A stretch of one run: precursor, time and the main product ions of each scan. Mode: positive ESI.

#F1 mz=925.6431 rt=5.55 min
m/z (Th) | Height (%)
----- | -----
921.6918 | 2
925.6425 | 100

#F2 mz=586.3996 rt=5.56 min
m/z (Th) | Height (%)
----- | -----
83.0812 | 25
89.0538 | 98
111.1139 | 28
117.0859 | 25
133.0837 | 100
144.0748 | 57
166.0880 | 53
177.1107 | 57
188.1036 | 46
210.1120 | 42
232.1308 | 32
461.2674 | 42
553.3590 | 29
570.3292 | 22
583.3597 | 63
583.8646 | 42
584.3724 | 24
586.3969 | 50

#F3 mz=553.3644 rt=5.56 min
m/z (Th) | Height (%)
----- | -----
89.0548 | 2
97.0973 | 1
133.0829 | 2
155.0968 | 1
177.1101 | 2
188.1003 | 1
199.1253 | 1
221.1386 | 1
417.2440 | 1
542.3759 | 1
542.8736 | 1
550.6315 | 1
550.8865 | 1
551.3896 | 1
551.6328 | 1
553.3640 | 100

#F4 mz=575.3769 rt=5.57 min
m/z (Th) | Height (%)
----- | -----
89.0548 | 2
133.0825 | 1
144.0744 | 1
166.0870 | 1
177.1102 | 1
210.1152 | 1
254.1402 | 1
542.3689 | 1
542.8739 | 1
564.3908 | 1
564.8860 | 1
569.3124 | 1
572.8995 | 1
573.4047 | 1
575.3774 | 100

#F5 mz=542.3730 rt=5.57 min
m/z (Th) | Height (%)
----- | -----
83.0800 | 37
89.0550 | 91
97.0967 | 26
111.1133 | 27
133.0820 | 83
144.0739 | 83
166.0875 | 100
177.1098 | 48
188.1016 | 84
210.1153 | 46
221.1368 | 25
232.1288 | 70
254.1424 | 26
276.1561 | 22
393.2119 | 27
417.2404 | 42
437.2354 | 24
539.3381 | 22

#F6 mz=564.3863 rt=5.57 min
m/z (Th) | Height (%)
----- | -----
89.0539 | 82
111.1118 | 24
133.0836 | 88
144.0768 | 31
166.0891 | 81
177.1094 | 95
188.1006 | 84
207.1345 | 21
210.1128 | 58
221.1387 | 45
232.1280 | 25
254.1414 | 58
439.2552 | 24
548.3151 | 47
561.3488 | 100
561.8500 | 66
562.3481 | 26
564.3792 | 34

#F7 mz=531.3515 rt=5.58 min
m/z (Th) | Height (%)
----- | -----
89.0547 | 2
97.0964 | 1
133.0828 | 3
155.0966 | 1
166.0880 | 1
177.1097 | 2
188.1002 | 1
199.1246 | 1
221.1384 | 1
395.2279 | 1
520.3598 | 1
520.8617 | 1
529.3752 | 1
531.3507 | 100

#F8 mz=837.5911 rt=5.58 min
m/z (Th) | Height (%)
----- | -----
833.6324 | 1
837.5908 | 100

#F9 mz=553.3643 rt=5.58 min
m/z (Th) | Height (%)
----- | -----
89.0555 | 2
97.0990 | 1
133.0816 | 2
166.0915 | 1
177.1095 | 1
188.1008 | 2
210.1171 | 1
221.1397 | 1
232.1286 | 1
417.2395 | 1
520.8586 | 1
542.3774 | 1
542.8694 | 1
550.6292 | 4
550.8935 | 1
551.6313 | 3
553.3639 | 100

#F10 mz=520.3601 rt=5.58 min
m/z (Th) | Height (%)
----- | -----
83.0795 | 35
89.0543 | 83
97.0972 | 25
111.1140 | 27
133.0823 | 100
144.0738 | 42
166.0878 | 93
177.1107 | 78
188.1009 | 71
199.1251 | 17
210.1150 | 63
232.1299 | 56
254.1449 | 18
349.1837 | 22
393.2086 | 25
395.2248 | 25
395.7269 | 18
481.2613 | 18

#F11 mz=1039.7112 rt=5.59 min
m/z (Th) | Height (%)
----- | -----
1035.7609 | 2
1036.7607 | 1
1039.7104 | 100

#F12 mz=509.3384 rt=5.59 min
m/z (Th) | Height (%)
----- | -----
89.0547 | 2
97.0961 | 1
133.0826 | 4
155.0974 | 1
177.1103 | 3
199.1252 | 1
221.1350 | 1
373.2139 | 1
498.3465 | 1
509.3379 | 100

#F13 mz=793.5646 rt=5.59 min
m/z (Th) | Height (%)
----- | -----
789.6093 | 1
793.5649 | 100

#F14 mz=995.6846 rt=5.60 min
m/z (Th) | Height (%)
----- | -----
991.7303 | 2
992.7357 | 1
995.6846 | 100

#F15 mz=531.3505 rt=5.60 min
m/z (Th) | Height (%)
----- | -----
83.0826 | 1
89.0561 | 1
133.0832 | 2
144.0749 | 1
177.1075 | 2
199.1269 | 1
221.1475 | 1
373.2151 | 1
395.2274 | 1
437.2396 | 1
498.3448 | 1
520.3627 | 1
520.8590 | 1
525.2892 | 1
531.3509 | 100

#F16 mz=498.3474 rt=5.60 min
m/z (Th) | Height (%)
----- | -----
83.0802 | 20
89.0550 | 100
95.0814 | 18
97.0968 | 18
133.0829 | 60
144.0733 | 45
166.0873 | 60
177.1108 | 40
188.1011 | 67
210.1152 | 27
232.1284 | 21
254.1418 | 20
276.1558 | 20
349.1853 | 15
373.2115 | 23
373.7100 | 15
437.2358 | 13
481.2612 | 25

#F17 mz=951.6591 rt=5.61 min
m/z (Th) | Height (%)
----- | -----
947.7089 | 2
948.7083 | 1
951.6591 | 100

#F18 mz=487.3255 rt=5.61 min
m/z (Th) | Height (%)
----- | -----
89.0552 | 3
97.0956 | 1
102.0624 | 1
111.1134 | 1
124.0765 | 1
133.0833 | 3
155.0963 | 1
177.1118 | 1
351.2020 | 1
485.3640 | 2
487.3246 | 100

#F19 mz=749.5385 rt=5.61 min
m/z (Th) | Height (%)
----- | -----
746.5834 | 1
749.5385 | 100

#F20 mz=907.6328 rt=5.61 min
m/z (Th) | Height (%)
----- | -----
903.6781 | 1
907.6329 | 100

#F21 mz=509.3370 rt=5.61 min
m/z (Th) | Height (%)
----- | -----
89.0545 | 3
97.0955 | 1
133.0825 | 4
144.0727 | 2
155.0955 | 1
165.0852 | 1
166.0872 | 2
177.1102 | 2
221.1379 | 1
351.2025 | 1
373.2085 | 1
467.3460 | 1
481.2708 | 1
498.3413 | 1
506.3348 | 1
507.3567 | 1
509.3383 | 100

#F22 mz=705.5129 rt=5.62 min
m/z (Th) | Height (%)
----- | -----
705.5129 | 100

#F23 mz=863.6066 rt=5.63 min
m/z (Th) | Height (%)
----- | -----
859.6520 | 1
863.6063 | 100

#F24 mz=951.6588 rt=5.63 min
m/z (Th) | Height (%)
----- | -----
863.6038 | 1
864.6132 | 1
947.7170 | 1
948.7015 | 1
949.6053 | 1
951.6581 | 100

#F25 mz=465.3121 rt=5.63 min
m/z (Th) | Height (%)
----- | -----
80.0491 | 1
83.0806 | 1
89.0549 | 3
97.0985 | 1
111.1117 | 1
124.0733 | 1
133.0848 | 2
155.0971 | 2
163.1488 | 1
168.1056 | 1
177.0898 | 1
177.1115 | 2
221.1397 | 1
383.3120 | 1
427.3755 | 1
463.3026 | 1
463.3917 | 1
465.3116 | 100

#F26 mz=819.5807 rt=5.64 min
m/z (Th) | Height (%)
----- | -----
815.6281 | 1
819.5801 | 100

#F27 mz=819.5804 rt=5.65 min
m/z (Th) | Height (%)
----- | -----
815.6285 | 1
816.6312 | 1
819.5801 | 100

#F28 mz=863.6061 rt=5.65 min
m/z (Th) | Height (%)
----- | -----
859.6572 | 1
863.6061 | 100

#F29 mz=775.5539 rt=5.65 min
m/z (Th) | Height (%)
----- | -----
771.6091 | 1
775.5541 | 100

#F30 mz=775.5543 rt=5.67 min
m/z (Th) | Height (%)
----- | -----
771.5997 | 1
772.6033 | 1
775.5538 | 100

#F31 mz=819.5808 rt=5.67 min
m/z (Th) | Height (%)
----- | -----
815.6290 | 1
816.6263 | 1
819.5793 | 100

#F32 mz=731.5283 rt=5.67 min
m/z (Th) | Height (%)
----- | -----
731.5273 | 100

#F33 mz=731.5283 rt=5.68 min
m/z (Th) | Height (%)
----- | -----
731.5285 | 100

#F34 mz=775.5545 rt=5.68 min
m/z (Th) | Height (%)
----- | -----
771.6011 | 1
775.5537 | 100

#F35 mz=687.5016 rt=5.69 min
m/z (Th) | Height (%)
----- | -----
687.5016 | 100

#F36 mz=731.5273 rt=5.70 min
m/z (Th) | Height (%)
----- | -----
731.4049 | 1
731.5279 | 100

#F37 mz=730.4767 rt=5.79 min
m/z (Th) | Height (%)
----- | -----
89.0570 | 2
133.0835 | 1
177.1064 | 1
188.1029 | 1
210.1334 | 1
254.1423 | 1
276.1581 | 2
336.2608 | 1
421.2523 | 1
487.3169 | 1
698.4839 | 1
726.5439 | 1
727.5130 | 1
727.5831 | 1
727.9954 | 5
728.4991 | 7
728.5753 | 1
730.4776 | 100

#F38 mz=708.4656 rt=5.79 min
m/z (Th) | Height (%)
----- | -----
89.0548 | 2
133.0824 | 2
144.0730 | 1
177.1080 | 2
188.1041 | 1
199.1253 | 1
337.1084 | 1
341.3407 | 1
365.1339 | 4
704.4999 | 1
705.3795 | 1
705.4427 | 1
705.5258 | 1
705.9046 | 1
705.9849 | 4
706.4280 | 1
706.4891 | 2
708.4633 | 100

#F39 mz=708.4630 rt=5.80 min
m/z (Th) | Height (%)
----- | -----
85.0945 | 1
89.0554 | 1
133.0833 | 1
175.1273 | 1
177.1088 | 2
199.1247 | 1
337.0990 | 2
341.3610 | 1
365.1361 | 5
366.1432 | 1
423.3716 | 1
697.9825 | 1
705.3737 | 2
705.4262 | 1
705.4973 | 2
705.9918 | 4
706.4861 | 3
708.4638 | 100

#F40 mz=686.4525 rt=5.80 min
m/z (Th) | Height (%)
----- | -----
81.0252 | 2
115.0711 | 2
117.0869 | 3
133.0847 | 2
157.1015 | 1
175.1318 | 2
186.1226 | 4
215.1431 | 4
244.1656 | 1
273.1895 | 2
302.2062 | 2
447.2986 | 1
505.3376 | 2
563.3750 | 1
679.4605 | 2
683.9761 | 4
684.4783 | 3
686.4502 | 100

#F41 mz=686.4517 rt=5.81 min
m/z (Th) | Height (%)
----- | -----
117.0877 | 4
157.1015 | 2
175.1315 | 2
177.1095 | 2
185.1152 | 2
186.1219 | 4
214.1335 | 1
215.1452 | 3
244.1652 | 3
273.1851 | 3
302.2062 | 2
389.2520 | 2
447.2965 | 1
505.3367 | 2
621.4152 | 2
683.9708 | 5
684.4749 | 5
686.4506 | 100

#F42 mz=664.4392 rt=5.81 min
m/z (Th) | Height (%)
----- | -----
89.0545 | 2
124.0783 | 1
133.0828 | 2
166.0925 | 1
177.1073 | 1
199.1233 | 1
221.1407 | 1
232.1320 | 1
265.1632 | 1
341.3398 | 1
653.4467 | 1
653.9329 | 1
654.4504 | 1
661.4538 | 1
661.9583 | 4
662.4581 | 4
662.8020 | 1
664.4367 | 100

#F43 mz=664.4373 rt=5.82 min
m/z (Th) | Height (%)
----- | -----
89.0536 | 1
133.0838 | 1
221.1364 | 1
232.1305 | 1
265.1655 | 1
653.4501 | 1
653.9500 | 1
661.4233 | 1
661.4507 | 1
661.9621 | 4
662.4567 | 4
664.4380 | 100

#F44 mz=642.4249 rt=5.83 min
m/z (Th) | Height (%)
----- | -----
89.0553 | 2
117.0873 | 1
133.0816 | 2
166.0917 | 1
175.1283 | 1
177.1107 | 1
188.1015 | 1
199.1265 | 1
254.1416 | 1
325.1982 | 1
631.9346 | 1
639.9473 | 3
640.4474 | 3
642.4240 | 100

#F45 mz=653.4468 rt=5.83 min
m/z (Th) | Height (%)
----- | -----
89.0559 | 7
133.0834 | 9
144.0754 | 4
166.0871 | 6
175.1298 | 8
177.1121 | 5
337.1044 | 100
338.1053 | 12
487.3233 | 4
650.4095 | 12
650.9132 | 7
651.4249 | 12

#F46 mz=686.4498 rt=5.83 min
m/z (Th) | Height (%)
----- | -----
115.0725 | 28
117.0884 | 31
156.0956 | 12
175.1304 | 11
185.1146 | 13
186.1207 | 23
214.1429 | 10
215.1449 | 18
331.2078 | 10
387.2332 | 12
389.2448 | 13
445.2735 | 11
447.2940 | 13
505.3300 | 11
621.4315 | 11
683.4797 | 11
684.4539 | 16
686.4468 | 100

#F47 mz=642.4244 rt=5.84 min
m/z (Th) | Height (%)
----- | -----
85.0949 | 1
89.0546 | 1
117.0880 | 1
133.0834 | 1
166.0876 | 1
175.1310 | 1
177.1096 | 1
188.0993 | 1
609.4230 | 1
610.4171 | 1
631.4338 | 1
631.9414 | 1
632.4379 | 1
639.4119 | 1
639.9442 | 5
640.4509 | 3
642.4233 | 100

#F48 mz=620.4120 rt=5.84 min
m/z (Th) | Height (%)
----- | -----
89.0558 | 1
133.0830 | 2
177.1082 | 2
267.9405 | 1
269.9364 | 1
289.9454 | 1
329.9571 | 1
393.9699 | 2
413.9747 | 1
455.9875 | 2
475.9912 | 1
477.9873 | 3
540.0052 | 8
541.0064 | 1
558.0148 | 4
617.9306 | 2
618.4382 | 1
620.4107 | 100

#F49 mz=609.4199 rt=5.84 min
m/z (Th) | Height (%)
----- | -----
89.0555 | 66
133.0833 | 92
144.0751 | 71
166.0871 | 100
175.0941 | 31
177.1129 | 30
188.1026 | 49
210.1165 | 61
232.1282 | 43
254.1425 | 35
276.1577 | 35
292.2362 | 25
314.2436 | 39
341.3483 | 27
483.2732 | 25
606.4006 | 25
607.3898 | 40
609.4181 | 49

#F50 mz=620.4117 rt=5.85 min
m/z (Th) | Height (%)
----- | -----
89.0547 | 1
133.0849 | 2
269.9355 | 1
289.9450 | 1
331.9530 | 2
351.9600 | 2
393.9723 | 2
413.9756 | 1
415.9722 | 2
455.9869 | 1
475.9926 | 2
477.9877 | 3
540.0040 | 11
558.0188 | 3
609.4181 | 1
617.9349 | 2
618.4323 | 2
620.4112 | 100

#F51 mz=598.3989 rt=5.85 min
m/z (Th) | Height (%)
----- | -----
89.0541 | 1
133.0830 | 2
177.1103 | 1
199.1268 | 1
587.4055 | 1
595.9178 | 1
596.4235 | 1
598.3977 | 100

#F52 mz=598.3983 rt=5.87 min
m/z (Th) | Height (%)
----- | -----
89.0546 | 1
133.0825 | 1
166.0864 | 1
177.1110 | 1
210.1135 | 1
587.4033 | 1
587.9068 | 1
595.9175 | 1
596.4180 | 1
598.3979 | 100

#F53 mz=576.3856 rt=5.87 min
m/z (Th) | Height (%)
----- | -----
85.0957 | 1
89.0550 | 1
131.0685 | 1
133.0824 | 2
155.0977 | 1
166.0888 | 1
177.1089 | 2
188.1026 | 1
221.1381 | 1
439.2466 | 1
565.8952 | 1
573.9130 | 1
574.4081 | 2
576.3844 | 100

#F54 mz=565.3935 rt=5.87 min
m/z (Th) | Height (%)
----- | -----
89.0549 | 54
133.0827 | 100
144.0755 | 22
166.0901 | 72
177.1118 | 22
188.1024 | 58
221.1391 | 19
232.1309 | 40
276.1544 | 23
333.1916 | 15
336.7596 | 13
377.2170 | 21
439.2529 | 40
507.2769 | 13
562.8501 | 13
563.3685 | 25
563.4218 | 32
565.3959 | 27

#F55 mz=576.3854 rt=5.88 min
m/z (Th) | Height (%)
----- | -----
89.0554 | 1
133.0816 | 1
144.0748 | 1
166.0885 | 1
177.1098 | 1
337.1092 | 1
565.3950 | 1
565.8950 | 1
573.9032 | 2
574.4035 | 1
576.3844 | 100

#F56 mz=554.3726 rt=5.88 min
m/z (Th) | Height (%)
----- | -----
89.0526 | 1
133.0844 | 2
177.1092 | 1
210.1188 | 1
221.1361 | 1
243.1557 | 1
417.2469 | 1
543.3848 | 1
551.6346 | 4
551.8957 | 1
552.3986 | 1
552.6302 | 1
554.3711 | 100

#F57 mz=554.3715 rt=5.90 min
m/z (Th) | Height (%)
----- | -----
89.0555 | 1
133.0830 | 1
144.0763 | 1
166.0892 | 1
177.1080 | 1
232.1285 | 1
254.1434 | 1
277.2140 | 1
417.2470 | 1
543.3799 | 1
543.8788 | 1
550.6261 | 1
551.6328 | 6
551.8874 | 1
552.3978 | 1
552.6323 | 1
554.3716 | 100

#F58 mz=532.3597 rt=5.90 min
m/z (Th) | Height (%)
----- | -----
89.0545 | 4
124.0766 | 1
133.0833 | 2
144.0739 | 1
155.0965 | 1
166.0873 | 1
177.1104 | 1
188.1037 | 1
199.1249 | 1
210.1141 | 1
221.1334 | 1
521.3619 | 1
530.3795 | 1
532.3586 | 100

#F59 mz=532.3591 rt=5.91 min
m/z (Th) | Height (%)
----- | -----
89.0530 | 1
133.0827 | 1
144.0770 | 1
166.0871 | 1
177.1120 | 1
188.0995 | 1
221.1369 | 1
232.1276 | 1
395.2281 | 1
395.7275 | 1
521.3644 | 1
521.8669 | 1
525.2913 | 1
532.3593 | 100

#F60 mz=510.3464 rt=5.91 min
m/z (Th) | Height (%)
----- | -----
89.0540 | 2
102.0635 | 1
133.0828 | 2
146.0951 | 1
155.0974 | 1
177.1092 | 1
188.1018 | 1
221.1365 | 1
243.1461 | 1
373.2112 | 1
427.3462 | 1
499.8539 | 1
508.3773 | 1
510.3456 | 100

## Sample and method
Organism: Homo sapiens
MS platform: maXis
Material: skin
Clinical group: healthy
Study: DrugMetabolism
